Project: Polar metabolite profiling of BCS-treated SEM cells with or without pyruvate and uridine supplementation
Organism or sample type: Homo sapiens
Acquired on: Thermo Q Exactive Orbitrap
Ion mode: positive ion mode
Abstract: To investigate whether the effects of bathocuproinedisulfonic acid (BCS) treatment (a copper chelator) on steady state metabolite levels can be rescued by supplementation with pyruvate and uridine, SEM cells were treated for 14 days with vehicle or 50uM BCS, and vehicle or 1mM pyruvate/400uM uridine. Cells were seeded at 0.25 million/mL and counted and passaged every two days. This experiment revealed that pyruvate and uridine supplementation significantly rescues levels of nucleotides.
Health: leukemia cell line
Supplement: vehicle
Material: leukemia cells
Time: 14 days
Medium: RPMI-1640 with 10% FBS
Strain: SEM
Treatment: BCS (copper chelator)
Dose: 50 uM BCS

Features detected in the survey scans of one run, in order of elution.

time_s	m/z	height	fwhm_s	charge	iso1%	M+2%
610	167.081	4.1e4	90	-	-	-
612	224.076	3.0e5	23	-	-	-
612	325.041	1.5e5	12	-	-	-
612	491.031	1.2e5	14	-	-	-
612	337.086	1.2e5	23	-	-	-
612	465.990	9.9e4	12	-	-	-
612	156.029	9.6e4	21	-	-	-
612	235.056	9.2e4	19	-	-	-
612	315.057	8.3e4	10	-	-	-
612	622.026	8.1e4	7	-	-	-
612	164.084	5.7e4	44	-	-	-
612	279.091	5.4e4	33	-	-	-
612	214.180	4.9e4	242	-	-	-
612	228.071	4.9e4	10	-	-	-
612	344.106	4.6e4	18	-	-	-
612	178.159	4.5e4	102	-	-	-
613	233.026	4.9e5	13	-	-	-
613	348.068	3.2e5	15	-	-	-
613	174.039	2.9e5	19	-	-	-
613	212.043	1.6e5	10	-	-	-
613	323.106	1.4e5	15	-	-	-
613	660.038	9.6e4	10	-	-	-
613	451.117	9.5e4	9	-	-	-
613	414.057	9.2e4	18	-	-	-
613	965.091	8.0e4	11	-	-	-
613	97.028	7.2e4	9	-	-	-
613	209.076	6.5e4	14	-	-	-
615	191.066	6.1e5	18	-	-	-
615	293.097	5.9e5	14	1	12	-
615	230.065	3.2e5	15	-	-	-
615	141.040	2.6e5	14	-	-	-
615	319.075	2.5e5	21	-	-	-
615	298.076	1.5e5	11	-	-	-
615	405.006	1.5e5	12	-	-	-
615	422.034	1.1e5	12	-	-	-
615	301.065	8.9e4	17	-	-	-
615	173.055	8.6e4	27	-	-	-
615	266.087	6.0e4	20	-	-	-
615	190.034	4.4e4	12	-	-	-
615	365.103	4.1e4	24	-	-	-
